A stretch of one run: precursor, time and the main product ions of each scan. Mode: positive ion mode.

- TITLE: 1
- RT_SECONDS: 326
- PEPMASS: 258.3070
"mz","Rel. Int."
"163.0754","100"
"240.2683","87"
"117.0884","34"
"143.1035","33"
"111.0821","30"
"241.2696","30"
"199.0645","29"
"256.2635","29"
"90.0751","27"
"124.0460","27"
"97.1019","25"
"125.1045","25"
"164.0845","25"
"177.0998","25"
"195.0789","25"
"132.0817","24"
"149.0092","24"
"256.1932","24"
"184.1594","23"
END

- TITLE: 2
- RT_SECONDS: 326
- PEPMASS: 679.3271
"mz","Rel. Int."
"365.1366","100"
"337.1051","47"
"366.1394","27"
"338.1071","8"
"677.3856","4"
"522.2559","4"
"363.2182","3"
"645.2040","3"
END

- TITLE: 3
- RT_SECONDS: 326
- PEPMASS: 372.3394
"mz","Rel. Int."
"313.2358","100"
"149.0586","96"
"163.0725","77"
"218.1173","70"
"105.0352","61"
"115.0778","42"
"223.0931","37"
"330.1405","37"
"165.0946","35"
"144.1091","34"
"153.0872","34"
"201.0864","34"
"231.0886","34"
"259.0205","34"
"303.1700","34"
"98.9779","32"
"112.0734","32"
"260.1352","32"
"285.7350","32"
"317.2495","32"
"319.2712","32"
"99.0452","31"
END

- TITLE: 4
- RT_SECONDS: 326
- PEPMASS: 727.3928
"mz","Rel. Int."
"411.2320","100"
"225.1655","92"
"183.1147","68"
"129.0689","67"
"416.0612","64"
"155.0824","60"
"121.1031","54"
"169.1022","53"
"117.0701","46"
"171.1160","45"
"157.1001","44"
"119.0851","40"
"131.0837","40"
"285.1889","40"
"181.0988","39"
"434.0804","38"
"605.0978","38"
"287.1853","36"
"145.1004","35"
"412.2405","35"
"133.1013","34"
"197.0131","34"
END

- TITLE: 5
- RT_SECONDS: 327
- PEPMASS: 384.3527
"mz","Rel. Int."
"325.2375","100"
"326.2415","25"
"241.2157","21"
"223.2045","21"
"224.2135","6"
"382.1363","6"
"242.2155","6"
"347.2061","4"
"315.1460","3"
"122.1028","3"
"291.1952","3"
"353.7025","3"
END

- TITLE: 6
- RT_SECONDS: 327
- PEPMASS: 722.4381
"mz","Rel. Int."
"645.3157","100"
"345.2039","70"
"646.3134","54"
"105.0700","46"
"405.2267","46"
"285.1819","38"
"155.0852","30"
"465.2471","27"
"142.0754","26"
"145.0991","26"
"347.2083","24"
"585.2876","22"
"647.3212","20"
"586.2852","19"
"183.1125","18"
"141.0692","17"
"411.2280","17"
"225.1652","17"
"117.0693","16"
"157.1033","16"
"171.1212","16"
"286.1869","16"
END

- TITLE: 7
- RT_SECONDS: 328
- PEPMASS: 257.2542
"mz","Rel. Int."
"163.0758","100"
"175.1488","58"
"135.1152","50"
"163.1470","45"
"107.0845","44"
"147.1172","36"
"161.1326","34"
"95.0844","29"
"121.0980","26"
"201.1657","26"
"149.1328","25"
"93.0690","25"
"109.1030","23"
"240.2726","20"
"199.0980","19"
"105.0357","18"
"105.0701","18"
"162.1341","18"
"139.1145","16"
"145.1051","15"
"189.1088","15"
"119.0874","14"
END

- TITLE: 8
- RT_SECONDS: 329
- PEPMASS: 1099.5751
"mz","Rel. Int."
"417.2419","100"
"679.3036","95"
"859.3784","68"
"206.1046","54"
"357.2199","52"
"740.3373","49"
"799.3489","48"
"237.1672","46"
"800.3652","46"
"299.1725","45"
"979.4076","45"
"860.3726","44"
"1096.4999","44"
"169.1013","43"
"181.0996","41"
"232.1239","41"
"307.1812","40"
"1095.4906","40"
"195.1180","39"
"919.3880","39"
"155.0813","38"
"615.3309","38"
END

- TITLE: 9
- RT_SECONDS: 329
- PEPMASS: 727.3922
"mz","Rel. Int."
"143.0866","100"
"225.1642","82"
"132.0885","75"
"155.0854","69"
"131.0859","67"
"416.0676","67"
"488.2533","67"
"725.3421","63"
"503.7304","61"
"196.1326","59"
"155.1184","57"
"326.9797","57"
"166.0717","55"
"286.1954","55"
"337.2367","55"
"413.2307","55"
"321.7483","53"
"125.0999","51"
"169.1060","51"
"417.2415","51"
"197.1308","49"
"307.1743","49"
END

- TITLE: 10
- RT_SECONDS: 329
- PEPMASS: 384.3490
"mz","Rel. Int."
"325.2361","100"
"326.2402","45"
"241.2148","44"
"284.7241","25"
"133.1049","23"
"223.2077","23"
"293.2171","22"
"367.2486","22"
"196.8432","22"
"378.8072","22"
"382.2952","22"
"155.1234","21"
"313.1899","20"
"365.2821","20"
"233.1428","19"
"273.1986","19"
"121.0614","18"
"147.1124","18"
"151.0620","18"
"163.1488","18"
"245.0958","18"
"314.2252","18"
END

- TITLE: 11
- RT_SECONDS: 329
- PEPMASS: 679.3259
"mz","Rel. Int."
"365.1350","100"
"337.1042","65"
"366.1385","31"
"338.1067","11"
"264.2396","5"
"365.2350","5"
"676.3976","4"
"589.7656","4"
"329.0574","4"
"208.1217","4"
"163.0698","4"
"392.2276","4"
"673.2936","4"
"105.0341","3"
"107.0893","3"
"167.1059","3"
"365.0541","3"
"187.0898","3"
"340.2519","3"
"346.6742","3"
"677.3287","3"
"207.1477","3"
END

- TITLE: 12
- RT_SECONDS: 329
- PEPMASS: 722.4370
"mz","Rel. Int."
"645.3168","100"
"225.1637","40"
"345.2009","30"
"646.3143","28"
"129.0691","25"
"405.2303","24"
"346.2118","23"
"285.1835","21"
"159.1151","19"
"169.1020","15"
"131.0844","13"
"286.1887","13"
"381.1131","12"
"96.0798","11"
"720.3842","11"
"143.0796","11"
"406.2284","11"
"559.2645","11"
"93.0695","10"
"145.0999","10"
"197.1266","10"
"365.1377","10"
END

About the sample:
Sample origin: Homo sapiens
Mass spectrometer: maXis
Study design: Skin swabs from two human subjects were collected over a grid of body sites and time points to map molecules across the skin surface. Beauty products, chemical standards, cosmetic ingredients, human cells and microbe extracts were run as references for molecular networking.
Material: skin swab
Project: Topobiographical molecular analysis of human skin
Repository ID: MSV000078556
